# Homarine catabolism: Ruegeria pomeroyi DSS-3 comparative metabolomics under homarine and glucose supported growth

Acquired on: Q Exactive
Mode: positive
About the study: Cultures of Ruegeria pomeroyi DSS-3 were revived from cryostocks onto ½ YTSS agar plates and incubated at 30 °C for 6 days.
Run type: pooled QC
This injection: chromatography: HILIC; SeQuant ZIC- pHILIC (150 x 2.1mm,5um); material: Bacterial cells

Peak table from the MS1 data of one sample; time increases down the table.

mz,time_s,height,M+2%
233.1747,98,5.2e4,-
205.1072,99,1.6e5,-
340.1604,99,1.4e5,-
234.1336,99,9.3e4,-
416.2485,99,7.4e4,-
386.2748,99,7.1e4,-
350.1812,99,6.9e4,-
287.1125,99,6.8e4,-
327.1049,99,6.0e4,-
424.1823,99,3.7e4,-
259.1176,100,9.7e4,-
490.3218,100,8.9e4,-
144.1384,100,8.6e4,-
214.1802,100,7.8e4,-
169.1224,100,7.4e4,-
484.2392,100,5.2e4,-
242.1751,100,4.9e4,-
304.1388,100,4.7e4,-
164.1071,100,4.6e4,-
192.1749,100,4.5e4,-
294.1433,100,3.1e4,-
149.0598,101,1.7e5,-
87.0447,101,6.8e4,-
237.1333,101,5.5e4,-
532.2962,101,4.8e4,-
139.1118,101,4.7e4,-
165.0911,101,4.6e4,-
184.1333,101,4.3e4,-
282.1910,102,1.4e5,-
358.2438,102,8.6e4,-
123.1171,102,8.4e4,-
254.1599,102,7.8e4,-
372.2591,102,7.6e4,-
326.1811,102,7.4e4,-
182.1541,102,5.3e4,-
75.1005,102,5.3e4,-
298.1861,102,5.2e4,-
162.1045,102,5.0e4,-
208.1545,102,4.9e4,-
133.0859,102,4.5e4,-
168.1384,102,4.2e4,-
89.0603,102,4.0e4,-
198.1854,102,1.4e5,-
520.3333,102,1.1e5,-
428.2126,102,8.8e4,-
356.2280,102,6.9e4,-
148.1121,102,5.8e4,-
269.0997,102,5.5e4,-
106.0530,102,5.2e4,-
328.2331,102,5.0e4,-
310.1497,102,4.9e4,-
225.1962,102,4.8e4,-
218.1389,102,4.5e4,-
227.3364,102,3.7e4,-
384.2228,102,3.4e4,-
406.2074,102,3.2e4,-
398.2023,103,1.0e5,-
183.1017,103,9.7e4,-
372.2230,103,9.0e4,-
229.0868,103,8.5e4,-
191.1278,103,6.6e4,-
149.1173,103,5.0e4,-
264.1443,103,4.3e4,-
315.0841,103,3.9e4,-
237.1696,103,3.4e4,-
282.1548,104,1.3e5,-
216.1959,104,1.3e5,-
328.1968,104,9.8e4,-
280.1391,104,8.9e4,-
402.2691,104,7.9e4,-
143.0864,104,5.9e4,-
115.0917,104,5.5e4,-
180.1020,104,5.2e4,-
151.1119,104,4.0e4,-
186.1490,105,7.6e4,-
340.1969,105,5.7e4,-
179.1067,105,3.0e4,-
154.1227,106,6.3e4,-
477.3102,106,5.4e4,-
194.1541,106,5.0e4,-
117.0913,106,4.2e4,-
179.0637,106,3.6e4,-
317.1232,106,3.5e4,-
268.1754,107,1.2e5,-
210.1701,107,9.0e4,-
172.1333,107,4.8e4,-
196.1180,107,3.5e4,-
348.1655,107,3.1e4,-
238.1287,107,2.8e4,-
417.2280,107,2.7e4,-
261.1333,107,2.6e4,-
150.0915,108,4.4e4,-
124.1123,108,4.2e4,-
182.1177,108,3.9e4,-
84.0814,108,3.1e4,-
122.0603,108,2.3e4,-
135.1017,109,6.6e4,-
229.1992,109,3.9e4,-
137.1074,109,3.3e4,-
223.1539,109,3.3e4,-
142.1227,110,6.4e4,-
327.2013,110,5.0e4,-
286.1568,110,4.7e4,-
279.1591,110,3.5e4,-
302.1849,110,3.0e4,-
475.2971,110,2.1e4,-
108.0812,111,1.1e5,-
207.0588,111,1.0e5,-
354.1762,111,1.0e5,-
117.0549,111,6.9e4,-
136.0758,111,6.9e4,-
158.1177,111,6.9e4,-
191.0309,111,6.7e4,-
356.1556,111,4.5e4,-
165.1123,111,4.1e4,-
198.1126,111,2.9e4,-
424.3267,111,2.5e4,-
140.1070,112,6.3e4,-
158.0966,112,4.3e4,-
142.0976,112,3.9e4,-
144.0809,112,3.8e4,-
383.1036,113,9.6e4,-
184.0606,113,6.8e4,-
160.1333,113,4.0e4,-
430.2284,113,3.2e4,-
382.1707,113,2.8e4,-
247.1653,113,2.2e4,-
98.0969,113,2.2e4,-
278.2113,113,1.9e4,-
604.2453,114,7.8e4,-
134.0904,114,5.7e4,-
372.1868,114,3.0e4,-
126.0915,114,2.7e4,-
166.0500,114,2.3e4,-
158.0812,114,1.9e4,-
98.0606,114,1.9e4,-
152.1071,115,4.7e4,-
298.1569,115,4.2e4,-
225.1173,115,4.1e4,-
537.1659,115,2.7e4,-
125.0600,115,2.5e4,-
399.1260,115,2.3e4,-
231.1703,115,2.2e4,-
424.1815,115,2.2e4,-
212.1646,116,5.3e4,-
128.1072,116,4.0e4,-
168.1021,116,3.1e4,-
388.2176,116,2.6e4,-
493.3277,116,2.3e4,-
128.0821,116,1.9e4,-
246.2429,116,1.7e4,-
273.0945,117,1.4e5,-
197.1224,117,1.1e5,-
283.1755,117,1.1e5,-
233.1021,117,1.1e5,-
143.1068,117,1.0e5,-
225.1099,117,6.8e4,-
394.1710,117,6.5e4,-
268.1393,117,5.1e4,-
125.0963,117,3.5e4,-
97.9918,117,2.3e4,-
193.1588,117,2.0e4,-
85.0515,117,1.7e4,-
236.1129,118,7.6e4,-
193.1276,118,5.3e4,-
148.1059,118,4.7e4,-
209.1385,118,4.0e4,-
171.1381,118,3.9e4,-
308.1340,118,3.1e4,-
166.0646,118,2.4e4,-
351.2169,118,2.3e4,-
192.1596,119,1.2e5,-
167.1068,119,1.1e5,-
326.2174,119,8.6e4,-
130.0653,119,3.4e4,-
400.2442,119,2.8e4,-
85.0654,119,2.6e4,-
147.0996,119,2.6e4,-
196.0969,119,2.1e4,-
140.0108,119,2.0e4,-
220.1544,119,1.9e4,-
164.1365,119,1.8e4,-
185.1173,119,7.2e4,-
344.1917,119,3.6e4,-
244.2272,119,2.6e4,-
152.0947,119,2.2e4,-
224.1646,119,2.1e4,-
199.1693,119,2.1e4,-
226.1074,119,1.8e4,-
256.1754,120,1.4e5,-
380.1551,120,1.3e5,-
248.2221,120,9.6e4,-
229.1911,120,7.1e4,-
194.0810,120,4.8e4,-
150.0853,120,3.2e4,-
78.9563,120,2.7e4,-
182.1904,120,2.7e4,-
680.4803,120,2.6e4,-
134.0636,120,2.3e4,-
386.2023,120,2.2e4,-
